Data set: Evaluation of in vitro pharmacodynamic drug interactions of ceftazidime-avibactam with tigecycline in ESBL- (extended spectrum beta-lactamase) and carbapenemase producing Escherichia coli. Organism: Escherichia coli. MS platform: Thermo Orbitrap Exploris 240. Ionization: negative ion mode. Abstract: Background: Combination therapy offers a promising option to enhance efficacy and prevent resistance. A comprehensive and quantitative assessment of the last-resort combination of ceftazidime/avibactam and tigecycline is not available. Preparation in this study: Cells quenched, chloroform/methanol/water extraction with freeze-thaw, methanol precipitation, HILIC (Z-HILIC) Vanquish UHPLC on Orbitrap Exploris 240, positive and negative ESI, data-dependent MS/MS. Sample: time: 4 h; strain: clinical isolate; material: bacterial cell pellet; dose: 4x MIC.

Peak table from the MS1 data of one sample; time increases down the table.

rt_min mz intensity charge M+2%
15.74 433.061 1.2e5 - -
15.75 61.018 1.9e6 - -
15.75 83.025 4.2e5 - -
15.76 524.627 4.9e5 2 -
15.76 65.015 2.0e5 - -
15.77 61.018 1.9e6 - -
15.77 116.929 4.5e5 - -
15.78 133.014 1.4e6 - -
15.81 61.018 1.9e6 - -
15.81 73.030 4.5e5 - -
15.82 61.018 1.9e6 - -
15.82 155.002 8.0e5 - -
15.82 668.165 2.8e5 3 -
15.84 133.014 1.3e6 - -
15.85 220.971 1.8e5 - -
15.86 61.018 1.9e6 - -
15.87 278.001 2.7e5 - -
15.87 252.979 1.8e5 - -
15.90 179.038 1.4e5 - -
15.91 106.041 2.2e5 - -
15.91 65.015 2.1e5 - -
15.91 68.014 1.2e5 - -
15.92 141.017 1.9e6 - -
15.92 61.018 1.8e6 - -
15.94 179.038 1.5e5 - -
15.95 521.984 1.1e5 - -
15.97 141.017 1.8e6 - -
16.00 133.014 1.3e6 - -
16.02 65.015 1.6e5 - -
16.04 61.018 1.9e6 - -
16.06 61.018 1.9e6 - -
16.09 61.018 1.9e6 - -
16.13 61.018 1.9e6 - -
16.13 133.014 1.4e6 - -
16.14 121.030 1.4e5 - -
16.16 355.979 1.1e5 - -
16.18 89.025 4.1e5 - -
16.19 133.015 1.5e6 - -
16.19 250.982 4.6e5 - -
16.19 165.020 3.9e5 - -
16.19 179.038 1.5e5 - -
16.19 328.959 9.9e4 - -
16.21 73.030 4.2e5 - -
16.22 338.990 1.1e5 1 -
16.26 89.025 3.8e5 - -
16.27 179.038 1.4e5 - -
16.28 61.018 1.8e6 - -
16.28 96.970 2.1e5 - -
16.29 83.025 5.3e5 - -
16.30 155.002 8.1e5 - -
16.32 61.018 2.0e6 - -
16.33 179.038 1.5e5 - -
16.34 535.085 2.9e5 1 -
16.34 205.036 1.1e5 - -
16.36 133.015 1.4e6 - -
16.36 208.935 9.3e5 - -
16.36 210.932 3.4e5 - -
16.36 288.909 1.9e5 - -
16.36 191.020 1.5e5 - -
16.37 83.025 7.2e5 - -
16.38 106.041 5.6e5 - -
16.38 65.015 3.9e5 - -
16.38 179.038 1.6e5 - -
16.38 75.009 8.1e4 - -
16.38 145.052 7.8e4 - -
16.40 116.929 6.5e5 - -
16.41 535.587 1.2e5 - -
16.43 61.018 1.8e6 - -
16.43 286.912 4.4e5 - -
16.43 232.925 3.2e5 - -
16.44 83.025 5.5e5 - -
16.49 116.929 6.7e5 - -
16.51 83.025 5.9e5 - -
16.51 313.931 4.1e5 - -
16.51 364.890 7.6e4 - -
16.52 156.991 3.0e5 - -
16.54 119.017 2.1e5 - -
16.56 155.002 8.8e5 - -
16.57 272.884 6.6e5 - -
16.57 83.025 5.6e5 - -
16.57 73.030 4.5e5 - -
16.57 273.883 1.3e5 - -
16.57 350.861 1.1e5 - -
16.57 209.934 9.4e4 - -
16.59 116.929 7.0e5 - -
16.60 314.931 1.6e5 - -
16.62 61.018 1.8e6 - -
16.63 61.989 8.2e4 - -
16.64 89.025 3.9e5 - -
16.64 173.958 9.1e4 - -
16.65 141.017 1.4e6 - -
16.66 155.002 9.4e5 - -
16.66 83.025 5.6e5 - -
16.67 65.015 3.0e5 1 -
16.69 83.025 5.6e5 - -
16.70 116.929 7.0e5 - -
16.70 166.984 2.4e5 - -
16.71 61.018 1.9e6 - -
16.72 179.038 1.7e5 - -
16.73 61.018 1.9e6 - -
16.73 391.909 9.1e4 - -
16.75 65.015 2.3e5 - -
16.77 155.002 8.9e5 - -
16.78 201.026 1.2e6 - -
16.78 83.025 6.3e5 - -
16.78 106.041 3.6e5 1 -
16.78 65.015 3.3e5 - -
16.82 61.018 1.9e6 - -
16.90 156.991 2.9e5 - -
16.91 83.025 5.9e5 - -
16.92 73.030 4.7e5 - -
16.95 156.991 2.6e5 - -
16.97 201.026 1.6e6 - -
17.00 83.025 6.6e5 - -
17.00 179.038 1.6e5 - -
17.01 133.014 6.5e5 - -
17.04 65.015 2.9e5 - -
17.05 133.014 6.4e5 - -
17.06 61.018 1.9e6 - -
17.06 155.002 9.3e5 - -
17.07 156.991 2.9e5 - -
17.11 61.018 1.9e6 - -
17.15 166.984 2.4e5 - -
17.16 201.026 1.8e6 - -
17.17 73.030 4.5e5 - -
17.17 65.015 3.2e5 - -
17.18 83.025 6.9e5 - -
17.18 106.041 4.8e5 1 -
17.18 91.030 1.3e5 - -
17.20 61.018 1.9e6 - -
17.21 201.026 1.9e6 - -
17.21 65.015 3.0e5 - -
17.22 133.014 6.0e5 - -
17.25 172.958 1.0e6 - -
17.25 202.029 1.2e5 - -
17.26 61.018 1.9e6 - -
17.26 203.023 2.5e5 1 -
17.27 179.038 1.6e5 - -
17.28 61.018 1.8e6 - -
17.29 156.991 2.8e5 - -
17.30 83.025 6.3e5 - -
17.32 61.018 1.9e6 - -
17.32 172.958 9.7e5 - -
17.33 116.929 5.2e5 - -
17.35 187.010 1.2e5 1 -
17.37 61.018 1.9e6 - -
17.37 202.027 2.2e5 - -
17.40 156.991 2.8e5 - -
17.42 201.026 1.9e6 - -
17.42 61.018 1.9e6 - -
17.42 141.017 1.4e6 - -
17.42 65.015 3.3e5 - -
17.42 179.038 1.7e5 - -
17.44 283.029 1.2e5 - -
17.45 133.014 5.9e5 - -
17.47 173.958 1.0e5 - -
17.49 174.955 7.7e4 - -
17.51 65.015 2.8e5 - -
17.55 61.018 1.9e6 - -
17.55 156.991 3.0e5 - -
17.56 201.026 1.8e6 - -
17.57 61.018 1.9e6 - -
17.57 133.014 5.4e5 - -
17.58 121.030 1.1e5 - -
17.60 155.002 9.4e5 - -
17.60 73.030 4.8e5 - -
17.61 61.018 1.8e6 - -
17.61 156.991 2.9e5 - -
17.62 65.015 2.6e5 - -
17.65 172.958 1.1e6 - -
17.66 65.015 3.3e5 - -
17.66 179.038 1.8e5 - -
17.68 89.025 4.3e5 - -
17.72 133.014 5.4e5 - -
17.73 73.030 4.8e5 - -
17.76 156.991 2.6e5 - -
17.77 65.015 3.1e5 - -
17.77 60.017 7.8e4 - -
17.83 89.025 3.9e5 - -
17.84 61.018 1.9e6 - -
17.84 65.015 3.5e5 - -
17.85 133.014 3.5e5 - -
17.89 61.018 1.9e6 - -
17.89 83.025 6.9e5 - -
17.89 65.015 4.1e5 - -
17.90 146.966 3.0e5 - -
17.91 61.018 1.9e6 - -
17.93 73.030 4.8e5 - -
17.97 116.929 4.7e5 - -
17.97 146.966 3.7e5 - -
17.97 156.991 2.4e5 - -
17.98 83.025 6.4e5 - -
17.99 65.015 3.8e5 - -
18.00 61.018 1.8e6 - -
18.02 83.025 9.1e5 - -
18.02 146.966 3.9e5 - -
18.02 145.052 9.1e4 - -
18.03 61.018 1.9e6 - -
18.05 106.041 1.2e6 1 -
18.05 107.037 1.2e5 - -
